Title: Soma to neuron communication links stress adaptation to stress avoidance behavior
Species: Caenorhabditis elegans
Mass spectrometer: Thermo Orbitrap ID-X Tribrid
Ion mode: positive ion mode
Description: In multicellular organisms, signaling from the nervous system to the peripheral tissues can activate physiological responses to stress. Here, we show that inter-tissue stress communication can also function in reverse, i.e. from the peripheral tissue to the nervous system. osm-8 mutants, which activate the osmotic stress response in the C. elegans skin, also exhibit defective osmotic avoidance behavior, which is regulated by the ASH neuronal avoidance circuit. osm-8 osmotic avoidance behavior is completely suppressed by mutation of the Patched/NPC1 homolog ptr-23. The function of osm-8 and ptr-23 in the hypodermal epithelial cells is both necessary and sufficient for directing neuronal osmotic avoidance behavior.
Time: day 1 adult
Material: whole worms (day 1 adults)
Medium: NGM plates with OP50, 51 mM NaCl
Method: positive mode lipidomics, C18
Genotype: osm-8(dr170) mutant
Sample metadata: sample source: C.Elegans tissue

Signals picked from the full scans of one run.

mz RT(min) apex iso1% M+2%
998.8501 20.48 1.6e6 65 22
882.7540 20.51 1.8e7 62 -
780.7074 20.51 4.8e6 52 14
706.7070 20.51 3.5e6 50 12
776.7853 20.51 2.7e6 54 16
946.7857 20.51 2.4e6 72 -
790.8010 20.51 1.8e6 55 -
958.7856 20.51 1.7e6 74 -
734.7385 20.51 1.4e6 - -
823.6785 20.54 1.4e6 52 17
818.7227 20.56 6.5e7 55 -
844.7382 20.56 2.0e7 58 -
894.7539 20.56 1.4e7 66 -
888.8010 20.56 6.1e6 67 -
914.8166 20.59 1.7e6 52 -
768.7072 20.59 1.2e6 60 -
806.7228 20.64 3.0e7 56 -
908.7693 20.64 3.0e7 64 -
877.8045 20.64 2.3e6 - -
978.8481 20.64 1.5e6 70 -
858.7539 20.66 2.8e7 63 -
870.7540 20.66 1.7e7 59 -
934.7850 20.66 9.0e6 67 -
708.6863 20.66 5.8e6 56 14
778.7645 20.66 4.1e6 58 16
928.8320 20.66 2.2e6 66 -
736.7180 20.66 2.0e6 52 -
691.6595 20.66 1.9e6 51 -
940.8325 20.66 1.2e6 62 -
962.8151 20.66 1.1e6 67 -
922.7851 20.69 1.8e7 65 -
954.8481 20.69 1.9e6 81 -
820.7386 20.71 3.4e7 61 -
896.7695 20.71 2.3e7 65 -
884.7696 20.71 2.2e7 66 -
794.7231 20.71 1.2e7 57 16
722.7019 20.71 5.7e6 49 14
890.8162 20.71 4.5e6 70 -
792.7802 20.71 3.8e6 61 18
806.7959 20.71 2.3e6 56 16
948.8013 20.71 1.7e6 69 -
750.7332 20.71 1.7e6 - -
960.8011 20.71 1.5e6 74 -
705.6755 20.71 1.3e6 - -
865.8046 20.71 1.2e6 - -
832.7384 20.74 6.2e7 58 -
902.8168 20.74 7.2e6 66 -
790.8010 20.74 1.9e6 42 -
980.8637 20.74 1.8e6 61 -
968.8638 20.74 1.7e6 71 -
966.8481 20.74 1.5e6 65 -
720.7226 20.74 1.4e6 49 -
910.7852 20.76 1.7e7 64 -
808.7387 20.79 2.5e7 57 17
878.8168 20.79 4.5e6 60 17
994.8793 20.79 1.1e6 66 -
846.7537 20.82 9.7e7 59 -
916.8322 20.82 1.2e7 65 -
872.7695 20.84 4.9e7 64 -
942.8484 20.84 4.3e6 71 -
898.7846 20.87 1.4e7 66 -
936.8006 20.87 1.4e7 70 -
796.7387 20.87 2.8e6 53 13
964.8318 20.87 1.7e6 48 -
834.7541 20.89 1.1e8 58 17
886.7850 20.89 6.7e7 63 -
904.8322 20.89 1.6e7 62 -
956.8639 20.89 7.1e6 69 -
970.8793 20.89 5.6e6 66 -
962.8165 20.89 1.1e6 62 -
912.8007 20.92 1.7e7 64 -
918.8477 20.92 1.4e7 69 -
982.8792 20.92 1.9e6 90 -
736.7181 20.92 1.8e6 54 -
806.7960 20.92 1.5e6 - -
848.7695 20.94 7.7e7 59 -
857.8292 20.94 1.2e7 58 -
913.8914 20.94 1.2e7 62 -
924.7991 20.94 8.4e6 65 -
855.8135 20.94 6.4e6 67 -
996.8951 20.94 1.1e6 89 -
829.7979 20.97 7.9e7 55 16
822.7545 20.97 1.7e7 58 21
899.8759 20.97 1.3e7 63 21
828.7920 20.97 4.6e6 - -
892.8324 20.97 3.5e6 58 20
708.6862 20.97 1.9e6 - -
860.7695 21.00 1.4e8 61 -
930.8479 21.00 2.0e7 67 -
938.8145 21.00 4.0e6 57 -
874.7852 21.02 1.7e8 61 -
836.7698 21.02 3.4e7 58 19
944.8639 21.02 2.6e7 71 -
906.8479 21.02 7.6e6 64 22
900.8007 21.05 4.7e7 65 -
958.8794 21.05 2.2e7 66 -
920.8630 21.05 6.2e6 57 19
950.8163 21.05 3.2e6 48 -
811.7579 21.05 1.3e6 24 -
926.8158 21.07 7.5e6 62 -
984.8950 21.07 4.2e6 71 -
862.7855 21.10 1.3e8 59 -
914.8165 21.10 3.3e7 62 -
932.8636 21.10 2.1e7 67 -
998.9108 21.10 3.0e6 65 -
946.8795 21.12 2.1e7 66 23
940.8326 21.12 6.7e6 65 -
825.7737 21.12 1.5e6 32 -
876.8010 21.15 1.1e8 61 -
952.8307 21.15 1.8e6 76 -
888.8008 21.17 1.5e8 62 -
850.7856 21.17 2.7e7 62 20
972.8950 21.20 2.3e7 73 -
902.8164 21.22 1.6e8 63 -
864.8010 21.22 2.5e7 62 19
928.8319 21.22 2.2e7 66 -
934.8762 21.22 6.2e6 56 22
986.9105 21.25 1.9e7 71 -
949.8980 21.25 3.1e6 37 9
1012.9262 21.25 1.6e6 63 -
839.7882 21.25 1.5e6 32 -
493.4081 21.25 1.1e6 - -
960.8946 21.28 1.6e7 69 27
942.8481 21.28 8.5e6 68 -
954.8478 21.28 2.2e6 78 -
890.8167 21.30 1.0e8 61 20
974.9094 21.30 1.4e7 69 24
853.8047 21.30 1.3e6 36 -
904.8320 21.33 5.6e7 64 22
916.8320 21.35 9.0e7 63 -
878.8168 21.35 2.8e7 62 19
988.9230 21.35 5.9e6 78 -
886.8221 21.35 1.1e6 58 -
930.8477 21.38 8.4e7 65 23
1000.9262 21.38 1.3e7 76 -
963.9133 21.38 2.8e6 33 7
958.8796 21.40 1.3e7 67 -
956.8638 21.40 8.6e6 69 -
893.8360 21.40 7.2e6 35 7
1014.9418 21.40 7.2e6 72 27
492.4047 21.40 3.2e6 - -
971.8787 21.40 1.9e6 - -
848.8064 21.40 1.3e6 50 -
984.8951 21.40 1.2e6 64 -
977.9270 21.40 1.1e6 39 -
990.9356 21.43 1.5e6 - -
918.8479 21.45 3.0e7 66 22
369.3516 21.45 2.6e7 30 -
1333.3218 21.45 1.3e7 92 45
675.6777 21.45 5.8e6 48 -
1002.9381 21.45 3.9e6 70 26
944.8639 21.51 2.0e7 68 -
874.8221 21.51 5.0e6 62 -
888.8378 21.51 5.0e6 67 -
970.8796 21.51 2.1e6 - -
1028.9576 21.51 1.5e6 67 -
850.8221 21.51 1.1e6 61 19
900.8377 21.51 1.1e6 - -
906.8482 21.53 1.2e7 62 22
958.8797 21.53 8.1e6 70 -
478.3890 21.53 5.3e6 32 -
862.8222 21.53 3.3e6 68 -
973.8983 21.53 2.7e6 - -
876.8375 21.56 1.2e7 61 21
933.8671 21.56 9.7e6 - -
391.2842 21.56 5.7e6 27 4
902.8533 21.56 4.3e6 65 -
904.8671 21.56 3.0e6 61 -
986.9111 21.56 1.6e6 71 -
946.9155 21.56 1.2e6 75 20
921.8672 21.58 2.9e6 35 9
946.8795 21.61 1.3e7 68 26
890.8533 21.61 5.0e6 63 22
864.8377 21.63 2.1e6 66 21
916.8689 21.66 2.9e6 70 -
960.8947 21.68 5.6e6 68 -
934.8756 21.68 4.9e6 70 24
904.8688 21.73 5.1e6 64 21
932.8997 21.73 1.4e6 64 20
949.8981 21.76 1.2e6 37 -
974.9110 21.78 3.5e6 73 -
1002.9426 21.95 1.0e6 71 -
436.3420 25.75 1.9e6 30 5
413.2661 26.09 1.4e6 - -
268.9985 26.38 9.3e6 7 -
433.0045 26.38 1.9e6 11 -
515.0076 26.38 1.2e6 - -
351.0015 26.38 1.2e6 - -
